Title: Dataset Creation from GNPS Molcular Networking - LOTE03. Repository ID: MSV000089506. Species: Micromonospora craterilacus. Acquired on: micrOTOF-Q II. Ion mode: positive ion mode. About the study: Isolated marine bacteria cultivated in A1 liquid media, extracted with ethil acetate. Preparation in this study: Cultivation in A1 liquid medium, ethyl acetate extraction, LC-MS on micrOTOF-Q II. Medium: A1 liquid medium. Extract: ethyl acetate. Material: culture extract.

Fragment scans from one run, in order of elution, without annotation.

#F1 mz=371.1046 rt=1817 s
369.420 (I=1.00)
369.305 (I=0.49)
106.084 (I=0.32)
324.331 (I=0.23)
335.305 (I=0.12)
311.295 (I=0.10)
338.306 (I=0.10)
312.294 (I=0.10)
107.090 (I=0.08)
355.066 (I=0.07)
354.301 (I=0.07)
310.270 (I=0.07)
296.232 (I=0.06)
325.324 (I=0.06)
269.066 (I=0.05)
336.310 (I=0.05)
355.325 (I=0.05)
368.438 (I=0.05)
337.226 (I=0.05)
279.185 (I=0.05)
289.284 (I=0.05)
282.258 (I=0.05)
121.097 (I=0.05)
369.132 (I=0.05)
273.148 (I=0.04)
328.334 (I=0.04)
337.337 (I=0.04)
281.240 (I=0.04)
334.278 (I=0.04)
97.056 (I=0.04)
143.072 (I=0.04)
333.205 (I=0.04)
353.376 (I=0.04)
357.094 (I=0.04)
339.315 (I=0.04)
341.314 (I=0.04)

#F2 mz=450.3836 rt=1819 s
450.383 (I=1.00)
448.376 (I=0.51)
301.278 (I=0.34)
107.083 (I=0.19)
133.085 (I=0.18)
302.282 (I=0.17)
121.096 (I=0.14)
109.108 (I=0.13)
434.353 (I=0.13)
285.227 (I=0.11)
394.341 (I=0.11)
97.065 (I=0.11)
115.074 (I=0.10)
267.207 (I=0.10)
435.390 (I=0.10)
402.432 (I=0.10)
255.237 (I=0.10)
303.295 (I=0.09)
417.335 (I=0.08)
414.307 (I=0.08)
401.414 (I=0.08)
357.313 (I=0.07)
101.053 (I=0.07)
292.187 (I=0.07)
360.320 (I=0.07)
447.376 (I=0.07)
149.037 (I=0.07)
111.099 (I=0.06)
366.254 (I=0.06)
392.346 (I=0.06)
387.408 (I=0.06)
430.316 (I=0.06)
93.072 (I=0.05)
394.186 (I=0.05)
407.335 (I=0.05)
256.035 (I=0.05)

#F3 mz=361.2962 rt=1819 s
103.062 (I=1.00)
324.234 (I=0.93)
359.228 (I=0.87)
287.197 (I=0.84)
91.049 (I=0.76)
110.092 (I=0.76)
346.217 (I=0.76)
117.103 (I=0.66)
121.060 (I=0.65)
343.249 (I=0.59)
109.064 (I=0.57)
273.163 (I=0.57)
304.202 (I=0.57)
87.041 (I=0.56)
299.144 (I=0.56)
305.159 (I=0.53)
105.072 (I=0.50)
341.211 (I=0.50)
341.312 (I=0.50)
151.126 (I=0.49)
280.252 (I=0.47)
299.273 (I=0.47)
301.278 (I=0.44)
344.329 (I=0.41)
347.292 (I=0.41)
274.132 (I=0.37)
329.258 (I=0.35)
275.043 (I=0.34)
275.308 (I=0.34)
306.178 (I=0.31)
331.879 (I=0.29)
309.221 (I=0.28)
329.822 (I=0.26)
125.991 (I=0.24)
359.726 (I=0.24)

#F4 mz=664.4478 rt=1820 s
664.452 (I=1.00)
309.278 (I=0.31)
283.270 (I=0.30)
380.334 (I=0.27)
91.049 (I=0.12)
662.655 (I=0.11)
284.272 (I=0.11)
381.330 (I=0.08)
291.230 (I=0.07)
584.499 (I=0.07)
369.370 (I=0.07)
341.335 (I=0.07)
295.161 (I=0.07)
399.383 (I=0.06)
567.450 (I=0.06)
383.130 (I=0.06)
95.082 (I=0.06)
607.417 (I=0.06)
335.277 (I=0.05)
307.274 (I=0.05)
585.454 (I=0.05)
427.403 (I=0.05)
311.317 (I=0.05)
608.375 (I=0.05)
617.513 (I=0.05)
349.265 (I=0.04)
310.279 (I=0.04)
121.104 (I=0.04)
661.616 (I=0.04)
325.801 (I=0.04)
357.315 (I=0.04)
541.408 (I=0.04)
569.407 (I=0.04)
147.120 (I=0.04)
348.210 (I=0.03)
647.476 (I=0.03)

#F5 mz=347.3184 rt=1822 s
286.215 (I=1.00)
289.273 (I=0.84)
290.208 (I=0.76)
98.064 (I=0.73)
269.259 (I=0.73)
296.176 (I=0.72)
330.285 (I=0.72)
329.310 (I=0.69)
93.073 (I=0.67)
331.190 (I=0.66)
345.270 (I=0.58)
129.068 (I=0.57)
287.264 (I=0.55)
103.088 (I=0.54)
313.206 (I=0.51)
328.206 (I=0.51)
279.108 (I=0.49)
316.138 (I=0.45)
96.056 (I=0.42)
331.302 (I=0.40)
345.205 (I=0.39)
327.255 (I=0.33)
325.326 (I=0.31)
287.171 (I=0.30)
275.215 (I=0.28)
270.261 (I=0.24)
328.317 (I=0.24)
272.852 (I=0.21)
293.300 (I=0.21)
332.723 (I=0.18)
215.051 (I=0.15)
312.315 (I=0.13)
290.029 (I=0.10)
306.244 (I=0.10)
105.074 (I=0.09)

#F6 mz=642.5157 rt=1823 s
640.590 (I=1.00)
283.264 (I=0.88)
397.318 (I=0.30)
301.277 (I=0.28)
338.287 (I=0.24)
625.489 (I=0.23)
284.264 (I=0.19)
491.392 (I=0.14)
398.310 (I=0.11)
309.276 (I=0.11)
451.369 (I=0.10)
109.098 (I=0.10)
459.285 (I=0.09)
627.476 (I=0.08)
345.304 (I=0.07)
339.304 (I=0.06)
463.396 (I=0.06)
302.282 (I=0.06)
311.192 (I=0.06)
117.096 (I=0.06)
265.151 (I=0.06)
433.366 (I=0.06)
323.209 (I=0.05)
331.247 (I=0.05)
626.487 (I=0.05)
91.053 (I=0.05)
492.397 (I=0.05)
368.233 (I=0.05)
537.465 (I=0.05)
110.064 (I=0.04)
337.212 (I=0.04)
437.305 (I=0.04)
434.350 (I=0.04)
407.338 (I=0.04)
495.396 (I=0.04)
291.199 (I=0.04)

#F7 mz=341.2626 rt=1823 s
339.258 (I=1.00)
282.223 (I=0.32)
283.225 (I=0.09)
338.240 (I=0.04)

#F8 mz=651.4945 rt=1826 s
649.482 (I=1.00)
349.267 (I=0.90)
291.225 (I=0.79)
283.265 (I=0.73)
465.352 (I=0.72)
649.627 (I=0.62)
407.309 (I=0.58)
117.094 (I=0.48)
339.248 (I=0.43)
648.615 (I=0.42)
460.314 (I=0.39)
408.312 (I=0.38)
648.486 (I=0.36)
484.372 (I=0.35)
308.267 (I=0.32)
449.381 (I=0.32)
463.403 (I=0.32)
601.459 (I=0.30)
635.596 (I=0.28)
119.078 (I=0.27)
619.472 (I=0.27)
289.149 (I=0.27)
407.409 (I=0.27)
395.297 (I=0.26)
307.272 (I=0.26)
338.262 (I=0.26)
588.411 (I=0.25)
335.184 (I=0.24)
350.250 (I=0.24)
617.480 (I=0.24)
512.376 (I=0.24)
355.290 (I=0.23)
308.166 (I=0.23)
459.334 (I=0.23)
615.432 (I=0.23)
634.457 (I=0.23)

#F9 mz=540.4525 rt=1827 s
523.427 (I=1.00)
327.204 (I=0.57)
524.429 (I=0.27)
540.459 (I=0.22)
285.281 (I=0.19)
329.304 (I=0.15)
328.210 (I=0.09)
538.523 (I=0.07)
101.060 (I=0.07)
479.396 (I=0.05)
133.089 (I=0.05)
525.429 (I=0.05)
283.175 (I=0.05)
435.375 (I=0.04)
537.519 (I=0.03)

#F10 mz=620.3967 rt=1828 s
289.148 (I=1.00)
307.149 (I=0.94)
309.281 (I=0.91)
603.344 (I=0.86)
133.101 (I=0.85)
91.051 (I=0.82)
618.609 (I=0.63)
505.328 (I=0.60)
604.346 (I=0.52)
618.470 (I=0.37)
105.070 (I=0.29)
437.235 (I=0.27)
573.517 (I=0.25)
295.158 (I=0.24)
291.220 (I=0.24)
308.165 (I=0.23)
119.087 (I=0.23)
506.327 (I=0.23)
290.157 (I=0.22)
455.235 (I=0.22)
575.531 (I=0.22)
617.578 (I=0.21)
540.480 (I=0.21)
601.463 (I=0.20)
455.369 (I=0.20)
283.262 (I=0.19)
134.112 (I=0.16)
335.216 (I=0.16)
605.424 (I=0.16)
477.249 (I=0.16)
355.229 (I=0.15)
577.412 (I=0.15)
107.080 (I=0.14)
103.069 (I=0.14)
617.456 (I=0.14)
341.355 (I=0.13)

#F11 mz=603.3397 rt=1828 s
305.251 (I=1.00)
585.452 (I=0.88)
601.531 (I=0.87)
311.191 (I=0.70)
306.280 (I=0.62)
335.264 (I=0.60)
586.450 (I=0.49)
291.216 (I=0.42)
325.204 (I=0.41)
451.336 (I=0.38)
561.503 (I=0.37)
559.505 (I=0.36)
415.258 (I=0.33)
558.471 (I=0.30)
121.072 (I=0.29)
293.194 (I=0.29)
345.280 (I=0.29)
339.275 (I=0.26)
600.524 (I=0.25)
309.292 (I=0.25)
324.300 (I=0.25)
287.223 (I=0.24)
292.222 (I=0.23)
309.190 (I=0.22)
397.232 (I=0.22)
393.289 (I=0.22)
312.183 (I=0.21)
133.100 (I=0.21)
292.712 (I=0.20)
101.072 (I=0.20)
456.337 (I=0.20)
560.491 (I=0.20)
587.422 (I=0.19)
267.167 (I=0.19)
289.224 (I=0.19)
117.084 (I=0.18)

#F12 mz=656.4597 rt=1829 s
654.602 (I=1.00)
459.285 (I=0.75)
283.265 (I=0.49)
101.063 (I=0.23)
357.338 (I=0.18)
641.506 (I=0.16)
371.242 (I=0.16)
315.302 (I=0.16)
582.337 (I=0.15)
109.101 (I=0.14)
313.303 (I=0.14)
389.332 (I=0.14)
269.247 (I=0.13)
623.450 (I=0.13)
453.329 (I=0.13)
309.192 (I=0.12)
423.352 (I=0.12)
297.282 (I=0.12)
411.343 (I=0.12)
123.117 (I=0.12)
407.316 (I=0.12)
271.212 (I=0.11)
337.244 (I=0.10)
455.360 (I=0.10)
503.322 (I=0.10)
596.528 (I=0.10)
105.076 (I=0.10)
479.330 (I=0.10)
339.320 (I=0.10)
427.383 (I=0.10)
549.491 (I=0.09)
551.423 (I=0.09)
357.157 (I=0.09)
635.355 (I=0.09)
409.263 (I=0.09)
603.494 (I=0.09)
